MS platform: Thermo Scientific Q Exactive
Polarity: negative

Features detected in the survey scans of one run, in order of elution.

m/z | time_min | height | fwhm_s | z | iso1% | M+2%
222.968 | 7.77 | 6.2e4 | 19 | - | - | -
145.050 | 7.77 | 5.5e4 | 111 | - | - | -
96.922 | 7.79 | 1.8e5 | 49 | - | - | -
220.971 | 7.79 | 1.6e5 | 22 | - | - | -
332.916 | 7.79 | 1.6e5 | 24 | - | - | -
219.077 | 7.79 | 1.2e5 | 9 | - | - | -
158.871 | 7.79 | 1.0e5 | 7 | - | - | -
303.083 | 7.79 | 8.6e4 | 7 | - | - | -
164.839 | 7.79 | 8.1e4 | 10 | - | - | -
213.051 | 7.79 | 7.0e4 | 26 | - | - | -
325.008 | 7.79 | 6.2e4 | 11 | - | - | -
152.035 | 7.79 | 5.9e4 | 93 | - | - | -
300.968 | 7.79 | 5.8e4 | 17 | - | - | -
162.842 | 7.79 | 5.7e4 | 19 | - | - | -
174.964 | 7.79 | 5.3e4 | 7 | - | - | -
321.102 | 7.79 | 5.2e4 | 7 | - | - | -
110.899 | 7.79 | 5.2e4 | 19 | - | - | -
160.867 | 7.79 | 5.0e4 | 9 | - | - | -
227.087 | 7.79 | 4.3e4 | 88 | - | - | -
330.919 | 7.82 | 3.6e5 | 24 | - | - | -
204.043 | 7.82 | 3.5e5 | 17 | - | - | -
287.034 | 7.82 | 3.4e5 | 10 | - | - | -
276.978 | 7.82 | 3.0e5 | 11 | 1 | 13 | 39
130.996 | 7.82 | 2.6e5 | 19 | - | - | -
263.063 | 7.82 | 2.0e5 | 11 | - | - | -
130.957 | 7.82 | 1.7e5 | 56 | - | - | -
323.011 | 7.82 | 1.5e5 | 13 | - | - | -
111.020 | 7.82 | 1.4e5 | 16 | - | - | -
206.040 | 7.82 | 1.3e5 | 19 | - | - | -
236.064 | 7.82 | 9.6e4 | 38 | - | - | -
118.969 | 7.82 | 9.6e4 | 83 | - | - | -
329.922 | 7.82 | 8.6e4 | 26 | - | - | -
158.061 | 7.82 | 8.3e4 | 54 | - | - | -
275.981 | 7.82 | 8.0e4 | 10 | - | - | -
94.030 | 7.82 | 7.8e4 | 41 | - | - | -
291.013 | 7.82 | 7.3e4 | 10 | - | - | -
328.085 | 7.82 | 6.4e4 | 7 | - | - | -
222.990 | 7.82 | 6.3e4 | 11 | - | - | -
265.037 | 7.82 | 6.1e4 | 9 | - | - | -
110.025 | 7.82 | 5.7e4 | 17 | - | - | -
159.905 | 7.82 | 5.6e4 | 10 | - | - | -
96.009 | 7.82 | 4.9e4 | 94 | - | - | -
137.035 | 7.82 | 4.6e4 | 103 | - | - | -
153.059 | 7.82 | 4.6e4 | 27 | - | - | -
280.036 | 7.82 | 4.2e4 | 6 | - | - | -
273.047 | 7.82 | 4.2e4 | 14 | - | - | -
187.039 | 7.84 | 4.4e5 | 14 | - | - | -
173.004 | 7.84 | 4.3e5 | 62 | - | - | -
306.058 | 7.84 | 4.1e5 | 7 | - | - | -
220.031 | 7.84 | 4.1e5 | 19 | - | - | -
87.045 | 7.84 | 4.0e5 | 129 | - | - | -
128.999 | 7.84 | 3.9e5 | 17 | - | - | -
155.911 | 7.84 | 3.4e5 | 13 | 1 | 11 | 79
96.970 | 7.84 | 3.3e5 | 88 | - | - | -
121.032 | 7.84 | 3.0e5 | 24 | - | - | -
207.047 | 7.84 | 2.8e5 | 51 | - | - | -
195.088 | 7.84 | 2.6e5 | 10 | - | - | -
116.972 | 7.84 | 2.4e5 | 86 | - | - | -
329.081 | 7.84 | 2.4e5 | 9 | - | - | -
233.044 | 7.84 | 2.3e5 | 13 | - | - | -
188.023 | 7.84 | 2.2e5 | 13 | - | - | -
166.051 | 7.84 | 2.1e5 | 24 | - | - | -
123.048 | 7.84 | 2.0e5 | 38 | - | - | -
175.001 | 7.84 | 1.8e5 | 49 | - | - | -
98.967 | 7.84 | 1.4e5 | 86 | - | - | -
189.036 | 7.84 | 1.4e5 | 14 | - | - | -
186.040 | 7.84 | 1.3e5 | 10 | - | - | -
150.886 | 7.84 | 1.3e5 | 58 | - | - | -
151.062 | 7.84 | 1.2e5 | 11 | - | - | -
182.057 | 7.84 | 1.2e5 | 26 | - | - | -
375.114 | 7.84 | 1.0e5 | 10 | - | - | -
171.830 | 7.84 | 9.4e4 | 26 | - | - | -
209.057 | 7.84 | 9.3e4 | 10 | - | - | -
89.035 | 7.84 | 8.4e4 | 24 | - | - | -
286.038 | 7.84 | 6.7e4 | 11 | - | - | -
162.019 | 7.84 | 6.4e4 | 54 | - | - | -
213.017 | 7.84 | 6.1e4 | 14 | - | - | -
265.060 | 7.84 | 5.8e4 | 10 | - | - | -
273.145 | 7.84 | 5.5e4 | 9 | - | - | -
231.065 | 7.84 | 5.2e4 | 10 | - | - | -
168.030 | 7.84 | 5.2e4 | 16 | - | - | -
156.030 | 7.84 | 4.9e4 | 9 | - | - | -
168.044 | 7.84 | 4.7e4 | 11 | - | - | -
171.008 | 7.84 | 4.4e4 | 6 | - | - | -
225.026 | 7.86 | 3.2e5 | 22 | - | - | -
134.047 | 7.86 | 2.6e5 | 16 | - | - | -
326.110 | 7.86 | 1.7e5 | 10 | - | - | -
331.149 | 7.86 | 1.1e5 | 20 | - | - | -
103.022 | 7.86 | 6.9e4 | 51 | - | - | -
242.078 | 7.86 | 6.6e4 | 20 | - | - | -
318.086 | 7.86 | 6.4e4 | 7 | - | - | -
235.042 | 7.86 | 6.1e4 | 14 | - | - | -
92.025 | 7.86 | 5.4e4 | 13 | - | - | -
217.030 | 7.86 | 5.2e4 | 20 | - | - | -
204.046 | 7.86 | 5.1e4 | 58 | - | - | -
221.139 | 7.86 | 5.1e4 | 17 | - | - | -
156.066 | 7.86 | 4.7e4 | 24 | - | - | -
137.986 | 7.86 | 4.6e4 | 23 | - | - | -
154.880 | 7.86 | 4.4e4 | 45 | - | - | -
229.098 | 7.86 | 4.2e4 | 7 | - | - | -
217.062 | 7.86 | 4.1e4 | 44 | - | - | -
329.152 | 7.89 | 3.5e5 | 26 | - | - | -
138.019 | 7.89 | 3.4e5 | 138 | - | - | -
223.029 | 7.89 | 3.1e5 | 23 | - | - | -
89.043 | 7.89 | 2.3e5 | 29 | - | - | -
261.067 | 7.89 | 1.8e5 | 27 | - | - | -
129.092 | 7.89 | 1.6e5 | 160 | - | - | -
134.036 | 7.89 | 1.5e5 | 52 | - | - | -
219.141 | 7.89 | 1.2e5 | 16 | - | - | -
135.048 | 7.89 | 8.8e4 | 24 | - | - | -
173.093 | 7.89 | 7.4e4 | 17 | - | - | -
194.045 | 7.89 | 7.2e4 | 19 | - | - | -
331.919 | 7.89 | 7.0e4 | 32 | - | - | -
223.038 | 7.89 | 6.2e4 | 19 | - | - | -
122.025 | 7.89 | 6.1e4 | 62 | - | - | -
173.829 | 7.89 | 6.1e4 | 25 | - | - | -
186.957 | 7.89 | 5.7e4 | 25 | - | - | -
145.040 | 7.89 | 5.6e4 | 84 | - | - | -
282.109 | 7.89 | 5.6e4 | 7 | - | - | -
108.045 | 7.89 | 5.2e4 | 22 | - | - | -
209.070 | 7.89 | 5.1e4 | 14 | - | - | -
329.085 | 7.89 | 5.0e4 | 7 | - | - | -
280.987 | 7.89 | 4.6e4 | 29 | - | - | -
165.050 | 7.89 | 4.3e4 | 44 | - | - | -
169.833 | 7.91 | 3.6e5 | 29 | - | - | -
146.024 | 7.91 | 2.7e5 | 91 | 1 | 9 | -
138.056 | 7.91 | 1.3e5 | 20 | - | - | -
227.023 | 7.91 | 1.1e5 | 23 | 1 | 23 | -
156.005 | 7.91 | 5.9e4 | 121 | - | - | -
188.955 | 7.91 | 5.4e4 | 26 | - | - | -
120.045 | 7.91 | 5.1e4 | 30 | - | - | -
218.934 | 7.94 | 1.5e5 | 11 | - | - | -
86.025 | 7.94 | 1.4e5 | 124 | - | - | -
85.999 | 7.94 | 1.4e5 | 91 | - | - | -
152.883 | 7.94 | 1.2e5 | 58 | - | - | -
319.055 | 7.94 | 7.1e4 | 22 | - | - | -
159.025 | 7.94 | 7.1e4 | 52 | - | - | -
246.913 | 7.94 | 5.9e4 | 25 | - | - | -
220.929 | 7.94 | 4.9e4 | 24 | - | - | -
297.014 | 7.94 | 4.2e4 | 26 | - | - | -
101.061 | 7.96 | 4.6e5 | 93 | 1 | 7 | -
167.836 | 7.96 | 4.4e5 | 29 | - | - | -
105.038 | 7.96 | 2.3e5 | 62 | - | - | -
98.025 | 7.96 | 1.7e5 | 118 | - | - | -
171.832 | 7.96 | 1.4e5 | 29 | - | - | -
118.030 | 7.96 | 1.0e5 | 100 | - | - | -
151.062 | 7.96 | 9.7e4 | 13 | - | - | -
122.061 | 7.96 | 7.1e4 | 19 | - | - | -
282.984 | 7.96 | 6.9e4 | 26 | - | - | -
330.156 | 7.96 | 5.8e4 | 26 | - | - | -
310.973 | 7.96 | 5.4e4 | 36 | - | - | -
317.058 | 7.96 | 4.8e4 | 19 | - | - | -
244.916 | 7.96 | 4.6e4 | 25 | - | - | -
122.033 | 7.98 | 2.1e5 | 280 | - | - | -
112.985 | 7.98 | 1.5e5 | 115 | - | - | -
136.892 | 7.98 | 5.5e4 | 35 | - | - | -
231.062 | 7.98 | 5.2e4 | 10 | - | - | -
193.911 | 7.98 | 5.0e4 | 112 | - | - | -
136.863 | 8.01 | 1.5e5 | 83 | - | - | -
139.984 | 8.01 | 6.9e4 | 6 | - | - | -
112.015 | 8.01 | 6.7e4 | 87 | - | - | -
250.048 | 8.03 | 7.9e4 | 33 | - | - | -
293.028 | 8.03 | 5.7e4 | 38 | - | - | -
165.019 | 8.06 | 9.1e4 | 84 | - | - | -
183.069 | 8.06 | 7.7e4 | 60 | - | - | -
97.965 | 8.06 | 7.0e4 | 42 | - | - | -
210.842 | 8.06 | 5.3e4 | 58 | - | - | -
270.798 | 8.06 | 4.8e4 | 60 | - | - | -
235.072 | 8.08 | 3.8e5 | 10 | 1 | 12 | -
115.076 | 8.08 | 3.1e5 | 91 | - | - | -
143.071 | 8.08 | 9.9e4 | 87 | - | - | -
156.018 | 8.08 | 8.7e4 | 36 | - | - | -
190.039 | 8.08 | 7.0e4 | 31 | - | - | -
253.032 | 8.10 | 4.2e4 | 42 | - | - | -
94.990 | 8.10 | 4.1e4 | 10 | - | - | -
245.060 | 8.13 | 2.3e5 | 9 | - | - | -
96.977 | 8.13 | 6.5e4 | 84 | - | - | -
268.801 | 8.13 | 6.4e4 | 68 | - | - | -
252.045 | 8.13 | 5.0e4 | 38 | - | - | -
176.983 | 8.13 | 4.1e4 | 13 | - | - | -
250.981 | 8.15 | 2.6e5 | 44 | - | - | -
252.978 | 8.15 | 9.9e4 | 45 | - | - | -
311.104 | 8.18 | 4.6e4 | 19 | - | - | -
411.107 | 8.20 | 3.8e5 | 9 | 1 | 18 | 30
255.089 | 8.20 | 2.6e5 | 9 | 1 | 16 | -
375.131 | 8.20 | 2.5e5 | 9 | 1 | 18 | -
114.031 | 8.20 | 8.6e4 | 9 | - | - | -
79.939 | 8.20 | 5.2e4 | 10 | - | - | -
195.010 | 8.20 | 4.8e4 | 7 | - | - | -
97.004 | 8.20 | 4.4e4 | 9 | - | - | -
435.152 | 8.23 | 2.8e5 | 9 | 1 | 20 | -
193.013 | 8.23 | 1.4e5 | 9 | - | - | -
245.053 | 8.23 | 6.2e4 | 51 | - | - | -
438.126 | 8.23 | 5.2e4 | 7 | - | - | -
214.995 | 8.23 | 4.6e4 | 9 | - | - | -
156.001 | 8.25 | 1.3e5 | 114 | - | - | -
359.151 | 8.25 | 7.2e4 | 12 | - | - | -
140.963 | 8.25 | 4.9e4 | 32 | - | - | -
95.980 | 8.30 | 8.9e4 | 81 | - | - | -
218.053 | 8.30 | 5.5e4 | 25 | - | - | -
